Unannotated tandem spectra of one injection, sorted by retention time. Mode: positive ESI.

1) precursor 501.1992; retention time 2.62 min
>25%:
307.085 393.211 501.199
5-25%:
129.105 305.157 325.094 349.187 369.121 395.134 413.151

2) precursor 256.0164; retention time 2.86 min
>25%:
256.016
5-25%:
166.029 171.973 183.973 186.984 210.982 212.980
<5%:
151.017 158.977 220.039

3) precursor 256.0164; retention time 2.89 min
>25%:
256.017
5-25%:
158.975 165.023 166.033 171.975 186.983 210.983
<5%:
123.000 172.969 211.977

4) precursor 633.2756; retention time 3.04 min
>25%:
633.277
5-25%:
136.077 159.094 201.123 307.086 308.086 413.142 481.264 525.288 526.289

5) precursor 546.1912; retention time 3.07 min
>25%:
403.098
5-25%:
129.103 136.075 385.087 386.088 404.097 405.098 481.260
<5%:
84.083 370.084

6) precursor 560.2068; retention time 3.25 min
>25%:
403.098 404.103
5-25%:
86.098 129.103 136.076 279.133 385.088
<5%:
132.103 171.113 386.094

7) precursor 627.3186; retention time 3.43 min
>25%:
624.034 627.320
5-25%:
84.080 86.098 120.080 129.105 229.123 229.154 570.326 625.051

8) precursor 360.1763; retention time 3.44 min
>25%:
70.067 86.096 99.043 136.077 145.052 159.065 245.187 360.178

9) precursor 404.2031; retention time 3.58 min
>25%:
404.202
5-25%:
89.060 99.045 129.105 136.079 303.144 305.160 305.185 391.196 402.197

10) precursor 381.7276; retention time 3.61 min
>25%:
89.061 133.087 177.112 233.072
5-25%:
144.078 189.043 206.079 218.102 277.097 321.120

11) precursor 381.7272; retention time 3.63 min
>25%:
84.081 89.062 133.086 204.061 206.080 236.038 263.046 276.178
5-25%:
287.151

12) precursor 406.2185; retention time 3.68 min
>25%:
406.218
5-25%:
89.061 133.087 177.113 403.710
<5%:
144.078 189.046 233.071 287.147 403.208

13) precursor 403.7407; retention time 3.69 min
>25%:
89.061 133.087 177.114 233.072
5-25%:
120.079 122.064 129.102 166.093 221.142 277.098

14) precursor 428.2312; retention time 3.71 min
>25%:
428.230
5-25%:
89.061 133.087 177.113
<5%:
144.078 221.140 233.072 425.222 425.724 426.222

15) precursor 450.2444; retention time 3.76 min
>25%:
450.244
5-25%:
89.061 133.087 177.113
<5%:
144.078 166.092 221.139 447.236 447.737 448.238

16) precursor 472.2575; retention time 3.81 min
>25%:
472.257
5-25%:
89.061 133.087 177.113
<5%:
144.078 166.091 221.140 469.249 469.752 470.252

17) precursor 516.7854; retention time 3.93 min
>25%:
516.785
5-25%:
89.061 133.087 144.078 177.113
<5%:
166.091 188.104 221.140 513.778 514.273

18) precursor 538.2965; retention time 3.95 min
>25%:
538.296
5-25%:
133.087
<5%:
89.061 144.078 166.091 177.113 188.105 221.139 535.289 535.789

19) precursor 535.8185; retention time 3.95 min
>25%:
89.061 133.087 144.078 177.114
5-25%:
102.068 124.081 134.090 166.091 188.104 221.140

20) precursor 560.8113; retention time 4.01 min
>25%:
560.812
5-25%:
89.061 133.087 177.114
<5%:
134.091 144.078 166.091 188.104 221.139 557.806

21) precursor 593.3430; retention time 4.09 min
>25%:
133.087 343.167 344.174
5-25%:
89.061 102.069 144.078 177.113 345.177 468.250 469.255

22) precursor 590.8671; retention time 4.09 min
>25%:
343.166 344.174
5-25%:
89.061 133.087 177.113 345.177 468.250 469.257
<5%:
144.078 470.263

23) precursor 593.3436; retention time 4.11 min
>25%:
343.172 344.179 345.187 470.273
5-25%:
346.190 468.257 469.264 471.276 593.342
<5%:
166.090

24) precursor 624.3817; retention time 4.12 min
>25%:
622.039
5-25%:
89.062 133.089 144.081 177.116 344.179 468.257 477.997 540.014 593.343

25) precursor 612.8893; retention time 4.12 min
>25%:
89.062 133.089 177.116 202.088 492.254
5-25%:
102.070 144.080 315.173 327.175 367.171

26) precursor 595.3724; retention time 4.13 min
>25%:
345.196 470.284 471.288 595.372
5-25%:
166.094 344.188 346.199
<5%:
126.098 343.180 472.290

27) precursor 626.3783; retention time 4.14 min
>25%:
89.064 133.092 468.267 623.056 626.372
5-25%:
124.086 177.120 344.189 593.354 624.056

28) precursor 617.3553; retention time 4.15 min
>25%:
190.092 202.093 315.181 327.182 367.175 492.266 493.271 540.028 617.355
5-25%:
558.038

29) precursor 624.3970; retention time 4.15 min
>25%:
622.053
5-25%:
540.027
<5%:
89.064 133.093 393.986 456.007 476.013 478.008 558.041

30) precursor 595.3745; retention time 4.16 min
>25%:
345.197 470.286 471.289 595.374
5-25%:
166.095 344.189 346.200 472.291
<5%:
126.098 180.110

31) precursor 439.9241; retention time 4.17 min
>25%:
89.064 102.073 124.087 133.093 177.121 439.926
5-25%:
144.084 221.149 393.225 437.915

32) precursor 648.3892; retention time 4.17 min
>25%:
133.092 648.388
5-25%:
89.064 124.088 144.084 177.121
<5%:
102.073 155.107 166.099 221.149

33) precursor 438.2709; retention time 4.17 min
>25%:
73.032 89.065 102.073 133.093 144.084 177.122
5-25%:
80.058 90.068 124.085 146.101

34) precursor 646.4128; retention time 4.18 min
>25%:
89.065 133.093 177.121
5-25%:
80.059 87.049 102.073 124.086 144.085 146.102 155.107

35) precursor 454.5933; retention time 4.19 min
>25%:
89.063 133.091 166.095 177.119 452.921
5-25%:
144.082 180.108 221.143 233.080 277.109

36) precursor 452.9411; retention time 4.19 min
>25%:
89.063 133.091 177.118
5-25%:
102.072 144.082 166.094 174.079 180.110 188.110 221.143

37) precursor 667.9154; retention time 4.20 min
>25%:
89.063 133.091 177.118
5-25%:
87.048 102.072 124.084 144.082 166.096 188.110 221.147

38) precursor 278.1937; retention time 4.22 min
>25%:
234.131 249.154 278.194
5-25%:
186.131 201.154 235.134 250.158
<5%:
172.114 200.146 248.146

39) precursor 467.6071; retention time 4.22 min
>25%:
89.061 133.088 144.079 166.092 177.115
5-25%:
180.105 221.141 233.075 331.179 437.243

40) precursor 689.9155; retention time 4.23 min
>25%:
89.062 133.088 166.092 177.114
5-25%:
87.047 102.070 124.082 144.079 146.097 155.102

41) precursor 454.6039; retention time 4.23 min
>25%:
180.104
5-25%:
89.061 133.088 138.092 177.116 181.110 425.052 443.060
<5%:
73.030 102.069

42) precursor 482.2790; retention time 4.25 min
>25%:
89.061 133.087 144.078 166.091 177.113
5-25%:
102.068 152.062 180.103 188.104 221.139

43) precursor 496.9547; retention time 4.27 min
>25%:
89.061 133.087 144.078 177.114
5-25%:
134.091 166.091 188.105 210.119 221.139 233.072

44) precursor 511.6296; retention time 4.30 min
>25%:
89.061 133.087 144.078 166.091 177.113
5-25%:
124.081 188.105 210.118 221.139 233.070

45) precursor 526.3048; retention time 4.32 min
>25%:
89.061 133.087 144.078 166.092 177.113
5-25%:
124.082 188.104 210.117 221.139 233.072

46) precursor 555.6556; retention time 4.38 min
>25%:
89.061 133.087 144.078 166.091 177.113
5-25%:
124.082 188.104 210.117 221.140 525.287

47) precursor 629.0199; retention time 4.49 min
>25%:
89.059 133.084 144.075 166.088 177.110
5-25%:
102.067 124.080 188.101 210.113 221.135

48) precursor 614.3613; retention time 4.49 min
>25%:
89.059 133.084 177.109
5-25%:
87.043 102.067 124.079 144.074 146.092 155.098 221.135

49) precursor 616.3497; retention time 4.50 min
>25%:
89.059 124.079 133.085 177.110 539.996
5-25%:
102.066 144.074 166.088 221.134 477.980

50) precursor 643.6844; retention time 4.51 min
>25%:
89.057 133.081 144.073 166.084 177.106
5-25%:
102.065 124.076 146.088 188.096 221.131

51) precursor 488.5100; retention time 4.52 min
>25%:
89.057 124.077 133.082 144.072 177.106
5-25%:
102.065 221.129 393.195 437.221 481.242

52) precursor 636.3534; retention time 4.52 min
>25%:
89.057 102.065 124.077 133.082 177.106
5-25%:
73.026 87.042 144.072 146.089 155.094

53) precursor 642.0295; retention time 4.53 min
>25%:
89.057 133.081 177.105
5-25%:
87.042 102.064 124.076 144.072 146.089 166.084 221.130

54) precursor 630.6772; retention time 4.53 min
>25%:
89.057 102.065 124.077 133.082 177.105
5-25%:
73.026 87.041 144.071 155.093 166.084

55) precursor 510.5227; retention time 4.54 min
>25%:
89.058 133.082 144.073 166.086 177.107
5-25%:
124.078 188.097 210.109 221.132 481.243

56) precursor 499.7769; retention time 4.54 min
>25%:
89.058 133.083 177.107
5-25%:
73.027 102.065 124.078 144.073 146.090 166.085 481.243

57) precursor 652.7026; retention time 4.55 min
>25%:
89.058 102.065 124.077 133.082 177.107
5-25%:
73.027 87.042 144.073 146.089 155.095

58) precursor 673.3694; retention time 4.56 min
>25%:
89.058 133.082 144.073 177.107
5-25%:
102.065 124.077 146.089 166.085 188.098 221.132

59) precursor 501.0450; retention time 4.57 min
>25%:
73.029 89.059 102.067 124.079 133.084 177.110
5-25%:
80.054 87.043 144.075 442.116

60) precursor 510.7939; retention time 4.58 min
>25%:
73.028 89.059 102.067 124.080 133.084 177.109
5-25%:
80.053 87.043 144.075 166.088

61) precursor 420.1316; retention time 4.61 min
>25%:
127.035 277.079 295.089 420.132
5-25%:
278.082 296.093 377.127
<5%:
128.038 249.085

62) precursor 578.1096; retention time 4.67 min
>25%:
89.062 102.070 124.084 133.089 177.116
5-25%:
73.031 80.057 87.046 144.080 146.097

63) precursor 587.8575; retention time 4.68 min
>25%:
89.062 102.070 124.084 133.089 177.116
5-25%:
73.031 80.057 144.080 146.097 166.094

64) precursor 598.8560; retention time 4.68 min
>25%:
89.062 133.089 144.080 166.094 177.117
5-25%:
102.070 124.084 146.097 188.108 221.143

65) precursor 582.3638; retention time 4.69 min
>25%:
89.062 102.070 124.084 133.089 177.116
5-25%:
73.031 80.057 87.046 144.080 146.097

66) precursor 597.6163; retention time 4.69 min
>25%:
89.062 102.070 124.084 133.089 144.080 177.116
5-25%:
87.047 146.098 166.094 221.143

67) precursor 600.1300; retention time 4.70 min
>25%:
89.063 102.072 124.086 133.091 177.118
5-25%:
73.031 80.058 87.048 144.082 146.099

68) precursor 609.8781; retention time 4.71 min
>25%:
89.063 124.085 133.091 144.082 177.118
5-25%:
87.048 102.072 146.099 166.096 221.146

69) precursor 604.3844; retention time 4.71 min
>25%:
89.063 102.072 124.086 133.091 177.119
5-25%:
73.032 87.048 144.082 146.100 166.096

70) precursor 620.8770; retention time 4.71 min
>25%:
89.063 124.086 133.091 144.082 166.096 177.119
5-25%:
102.072 146.099 221.146 540.022

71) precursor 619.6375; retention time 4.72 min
>25%:
89.064 102.072 124.085 133.091 144.082 177.119
5-25%:
146.100 166.097 221.146 540.023

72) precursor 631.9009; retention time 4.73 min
>25%:
89.065 124.087 133.093 144.084 177.121
5-25%:
102.073 146.101 166.099 188.113 221.149

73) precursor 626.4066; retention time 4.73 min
>25%:
89.065 102.073 124.087 133.093 144.085 177.121
5-25%:
146.102 166.099 221.149 623.060

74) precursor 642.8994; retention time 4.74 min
>25%:
89.065 133.093 144.084 166.098 177.121
5-25%:
102.073 124.087 146.101 188.113 221.149

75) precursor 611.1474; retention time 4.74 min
>25%:
89.065 102.073 124.087 133.093 168.111 177.120 275.188 293.199
5-25%:
73.032 166.098

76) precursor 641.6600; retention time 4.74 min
>25%:
89.065 102.073 124.087 133.093 177.121
5-25%:
87.049 144.085 146.101 166.099 221.149

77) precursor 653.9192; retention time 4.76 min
>25%:
89.065 124.088 133.094 144.085 177.122
5-25%:
102.074 146.102 166.099 188.114 221.151

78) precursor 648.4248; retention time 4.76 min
>25%:
89.065 102.074 124.088 133.094 144.085 177.122
5-25%:
146.102 166.099 188.114 221.150

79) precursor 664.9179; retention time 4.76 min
>25%:
89.065 133.094 144.085 166.099 177.122
5-25%:
102.074 124.088 146.102 188.113 221.151

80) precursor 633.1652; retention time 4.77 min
>25%:
89.065 102.074 124.088 133.094 177.123
5-25%:
73.033 80.059 144.085 146.103 166.099

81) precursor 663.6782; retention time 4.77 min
>25%:
89.065 102.074 124.088 133.094 177.122
5-25%:
80.060 144.085 146.102 166.100 221.150

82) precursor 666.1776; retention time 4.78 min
>25%:
89.064 102.073 124.087 133.092 177.120
5-25%:
73.032 80.059 87.048 144.083 146.100

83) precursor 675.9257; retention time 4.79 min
>25%:
89.064 102.073 124.086 133.092 177.120
5-25%:
87.049 144.083 146.100 166.098 221.148

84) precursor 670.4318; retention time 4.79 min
>25%:
89.064 102.072 124.087 133.092 144.083 177.120
5-25%:
87.048 146.100 166.098 221.148

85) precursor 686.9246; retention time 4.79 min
>25%:
89.064 124.087 133.092 177.120
5-25%:
102.072 144.084 146.101 166.097 188.111 221.148

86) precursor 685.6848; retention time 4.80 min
>25%:
89.064 102.072 124.086 133.092 177.120
5-25%:
87.048 144.084 146.101 155.106 166.098

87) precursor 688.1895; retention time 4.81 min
>25%:
89.064 102.072 124.086 133.092 177.120
5-25%:
73.032 80.058 87.048 144.083 146.100

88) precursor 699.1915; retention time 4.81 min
>25%:
89.064 102.072 124.086 133.092 177.119
5-25%:
87.048 144.083 146.100 166.097 221.147

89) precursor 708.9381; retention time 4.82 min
>25%:
89.064 124.086 133.092 177.120
5-25%:
102.072 144.083 146.100 155.106 166.097 221.147

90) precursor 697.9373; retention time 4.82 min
>25%:
89.064 102.072 124.086 133.092 177.120
5-25%:
73.032 87.048 144.083 146.100 155.106

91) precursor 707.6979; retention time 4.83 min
>25%:
89.064 102.072 124.086 133.092 177.119
5-25%:
87.048 144.083 146.100 166.097 221.147

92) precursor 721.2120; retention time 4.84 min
>25%:
89.064 102.073 124.087 133.092 177.120
5-25%:
87.049 144.084 146.101 155.106 166.098

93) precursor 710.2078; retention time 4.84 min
>25%:
89.064 102.073 124.087 133.092 177.120
5-25%:
80.059 87.049 144.084 146.101 155.107

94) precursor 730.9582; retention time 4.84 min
>25%:
89.064 102.073 124.087 133.092 177.121
5-25%:
144.084 146.101 155.106 166.098 221.148

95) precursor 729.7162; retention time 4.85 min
>25%:
89.064 102.073 124.087 133.092 177.121
5-25%:
87.049 144.084 146.101 155.106 166.098

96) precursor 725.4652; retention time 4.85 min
>25%:
89.064 102.073 124.087 133.092 144.084 177.121
5-25%:
87.049 146.101 166.098 221.148

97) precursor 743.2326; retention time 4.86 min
>25%:
89.065 102.073 124.088 133.093 177.122
5-25%:
87.049 144.085 146.102 155.108 221.149

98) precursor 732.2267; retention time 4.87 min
>25%:
89.065 102.074 124.088 133.093 177.122
5-25%:
87.049 144.085 146.102 155.107 221.149

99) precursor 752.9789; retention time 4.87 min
>25%:
89.065 102.073 124.088 133.093 177.122
5-25%:
87.049 144.085 146.102 155.108 221.149

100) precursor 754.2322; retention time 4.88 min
>25%:
89.065 102.073 124.088 133.093 177.122
5-25%:
87.049 144.085 146.102 155.108 166.099

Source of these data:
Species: Homo sapiens
MS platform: maXis
Preparation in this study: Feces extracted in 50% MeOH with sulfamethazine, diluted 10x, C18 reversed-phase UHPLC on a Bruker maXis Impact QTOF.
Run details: clinical group: HIV infection with opioid and methamphetamine addiction; treatment: no buffer; extract: 50% methanol; method: C18 RP-UHPLC, Bruker maXis Impact; material: feces
Project: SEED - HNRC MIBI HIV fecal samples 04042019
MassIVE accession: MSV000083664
